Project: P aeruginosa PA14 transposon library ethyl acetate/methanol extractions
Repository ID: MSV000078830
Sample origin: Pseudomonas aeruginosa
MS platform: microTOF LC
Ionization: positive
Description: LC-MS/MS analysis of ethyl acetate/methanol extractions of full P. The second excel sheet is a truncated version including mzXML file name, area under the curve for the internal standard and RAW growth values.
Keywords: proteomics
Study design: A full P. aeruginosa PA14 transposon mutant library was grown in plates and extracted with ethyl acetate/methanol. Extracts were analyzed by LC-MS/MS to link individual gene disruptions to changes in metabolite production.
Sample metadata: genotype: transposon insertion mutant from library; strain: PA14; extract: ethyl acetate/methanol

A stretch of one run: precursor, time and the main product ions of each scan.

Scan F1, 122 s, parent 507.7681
217.118=1.00
314.170=0.71
266.126=0.42
476.257=0.33
237.118=0.30
110.072=0.28
70.060=0.28
226.119=0.26
363.178=0.23
180.107=0.23
345.166=0.22
474.215=0.22
249.101=0.21
208.108=0.20
296.164=0.18
346.162=0.18
475.202=0.17
191.082=0.17
181.094=0.16
267.129=0.16
347.178=0.15
213.127=0.15
315.178=0.15
286.130=0.14
491.244=0.14
337.699=0.14
473.229=0.14
218.122=0.13

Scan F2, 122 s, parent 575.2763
217.130=1.00
428.213=0.88
331.157=0.52
245.128=0.43
429.212=0.37
216.131=0.29
231.114=0.26
243.130=0.23
244.130=0.23
229.154=0.18
195.113=0.18
226.116=0.15
230.107=0.14
323.168=0.12
410.198=0.12
70.056=0.11
115.083=0.10
294.203=0.10
341.150=0.10
557.238=0.10
215.178=0.09
546.174=0.09
548.560=0.09
164.049=0.09
281.147=0.09
294.042=0.09
199.076=0.09
374.197=0.09

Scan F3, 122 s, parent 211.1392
168.066=1.00
197.071=0.37
183.089=0.36
169.072=0.27
183.148=0.22
196.065=0.21
184.085=0.17
98.061=0.14
179.065=0.11
70.066=0.09
72.044=0.07
83.964=0.07
198.071=0.07
114.053=0.07
167.059=0.07
199.095=0.06
115.056=0.05
181.075=0.05
141.054=0.05
155.152=0.05
182.080=0.05

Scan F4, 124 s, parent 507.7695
217.120=1.00
314.172=0.81
266.125=0.50
474.212=0.34
363.179=0.33
208.107=0.30
110.071=0.30
345.167=0.29
191.081=0.28
346.155=0.27
328.180=0.23
237.114=0.21
249.095=0.18
473.224=0.18
213.122=0.16
300.147=0.16
267.132=0.15
315.175=0.14
180.109=0.14
181.099=0.14
155.092=0.13
235.120=0.12
491.231=0.12
246.124=0.12
223.121=0.11
364.175=0.11
302.165=0.10
328.686=0.09

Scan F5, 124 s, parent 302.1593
233.127=1.00
169.133=0.81
227.103=0.54
70.062=0.42
136.075=0.40
197.127=0.33
72.079=0.22
147.076=0.17
84.042=0.14
86.095=0.12
245.139=0.12
98.058=0.12
130.052=0.12
113.102=0.09
234.132=0.09
244.130=0.09
115.069=0.09
181.070=0.09
137.063=0.08
198.128=0.08
68.038=0.08
71.062=0.08
156.075=0.08
215.140=0.08
217.132=0.08
164.074=0.07
225.093=0.07
143.067=0.07

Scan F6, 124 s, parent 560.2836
217.118=1.00
231.097=0.48
203.102=0.32
218.125=0.09
245.117=0.09
330.194=0.05
185.098=0.04
168.069=0.04
232.105=0.04
140.071=0.04
211.146=0.04
142.082=0.03
219.138=0.03
204.102=0.03
86.095=0.03
356.665=0.03

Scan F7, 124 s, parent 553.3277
244.130=1.00
211.144=0.27
183.149=0.13
245.134=0.10
147.079=0.08
212.109=0.06
227.105=0.05
70.058=0.04
440.244=0.04
310.200=0.04
169.134=0.03
327.172=0.03
309.151=0.03

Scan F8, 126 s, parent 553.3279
244.129=1.00
211.144=0.23
212.105=0.15
183.149=0.12
147.079=0.12
327.167=0.09
245.130=0.07
201.128=0.06
343.201=0.04
227.101=0.04
184.107=0.04
553.335=0.04
229.158=0.03
310.205=0.03

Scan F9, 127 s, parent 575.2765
428.208=1.00
331.157=0.86
217.131=0.76
245.131=0.71
226.115=0.47
120.081=0.41
429.219=0.40
234.104=0.32
218.133=0.31
313.143=0.31
216.099=0.29
295.176=0.28
244.131=0.26
231.108=0.26
215.139=0.24
195.112=0.22
198.124=0.20
307.115=0.20
223.156=0.19
323.176=0.19
397.216=0.19
447.258=0.19
209.055=0.16
331.672=0.16
332.162=0.16
395.135=0.16
211.143=0.15
311.172=0.15

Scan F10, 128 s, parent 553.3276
244.130=1.00
211.144=0.26
183.150=0.14
147.077=0.13
245.134=0.07
212.114=0.06
310.212=0.04
343.197=0.04
169.130=0.04
227.102=0.04

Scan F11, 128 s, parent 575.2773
217.132=1.00
428.214=0.93
331.161=0.72
245.130=0.67
226.116=0.40
429.217=0.31
313.154=0.23
197.121=0.20
234.109=0.19
323.172=0.19
229.155=0.15
183.146=0.15
98.061=0.13
410.202=0.13
447.263=0.13
195.108=0.13
212.099=0.13
342.177=0.12
304.201=0.12
429.121=0.12
546.145=0.12
223.156=0.11
354.141=0.11
141.069=0.11
236.107=0.11
308.143=0.11
332.166=0.11
199.068=0.10

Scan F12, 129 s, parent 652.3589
314.171=1.00
217.119=0.30
339.204=0.19
322.174=0.17
315.172=0.16
208.105=0.14
276.172=0.12
419.232=0.12
634.356=0.10
326.087=0.10
635.354=0.10
303.184=0.09
209.087=0.08
215.140=0.08
316.184=0.07
340.196=0.07
183.140=0.07
244.131=0.07
182.115=0.07
211.150=0.06
527.244=0.06
305.152=0.06
391.229=0.06
118.084=0.06
159.091=0.06
191.073=0.06
96.909=0.06
207.106=0.06
